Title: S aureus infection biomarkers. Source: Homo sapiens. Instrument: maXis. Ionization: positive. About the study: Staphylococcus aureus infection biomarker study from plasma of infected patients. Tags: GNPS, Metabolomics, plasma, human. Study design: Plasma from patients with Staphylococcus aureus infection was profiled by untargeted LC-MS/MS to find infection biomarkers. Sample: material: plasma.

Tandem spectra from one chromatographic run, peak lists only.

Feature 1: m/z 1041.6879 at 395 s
104.106 40
184.072 67
459.248 12
496.339 100
497.341 23
518.320 26
519.325 13
544.338 13
546.354 84
547.360 22

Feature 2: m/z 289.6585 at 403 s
86.096 30
104.105 33
184.072 66
188.921 30
214.940 100
237.992 26
252.952 34
256.003 94
270.965 25
274.010 43

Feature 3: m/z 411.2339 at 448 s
184.070 9
216.976 5
267.115 5
281.137 17
313.124 4
323.181 5
327.137 31
328.141 7
337.210 6
411.233 100

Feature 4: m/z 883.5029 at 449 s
184.070 44
321.205 9
337.200 12
338.198 7
365.179 8
383.203 8
453.246 100
454.245 19
525.267 11
530.354 9

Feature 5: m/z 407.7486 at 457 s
86.096 8
124.996 11
163.014 7
184.072 100
189.007 4
262.218 4
262.254 21
263.256 9
264.267 12
265.269 4

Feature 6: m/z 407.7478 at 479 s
86.093 6
124.997 20
143.000 6
163.014 11
174.990 7
184.073 100
185.072 7
189.005 14
262.250 17
264.266 18

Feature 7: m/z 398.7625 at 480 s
124.998 15
163.016 10
184.073 46
264.269 15
313.198 9
319.198 20
320.194 13
331.213 14
337.203 100
338.206 24

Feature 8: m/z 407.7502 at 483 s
124.999 24
140.984 7
163.014 23
174.990 10
184.072 100
185.074 9
189.005 12
205.019 10
262.251 23
264.263 11

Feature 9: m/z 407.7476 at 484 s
86.097 6
124.999 15
163.015 13
174.989 9
184.072 100
185.075 8
211.027 7
262.252 15
264.268 14
272.987 6

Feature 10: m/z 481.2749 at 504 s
281.130 20
309.166 9
310.170 5
327.131 4
337.157 4
355.170 9
393.221 48
394.227 21
411.232 7
481.276 100

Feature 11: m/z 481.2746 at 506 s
281.134 20
283.260 12
327.147 10
351.193 13
393.221 77
394.223 12
397.183 11
403.188 10
411.232 14
481.273 100

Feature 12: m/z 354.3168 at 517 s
95.072 5
109.089 7
124.996 20
184.071 100
185.081 9
236.236 9
256.263 5
264.267 66
265.269 8
294.849 7
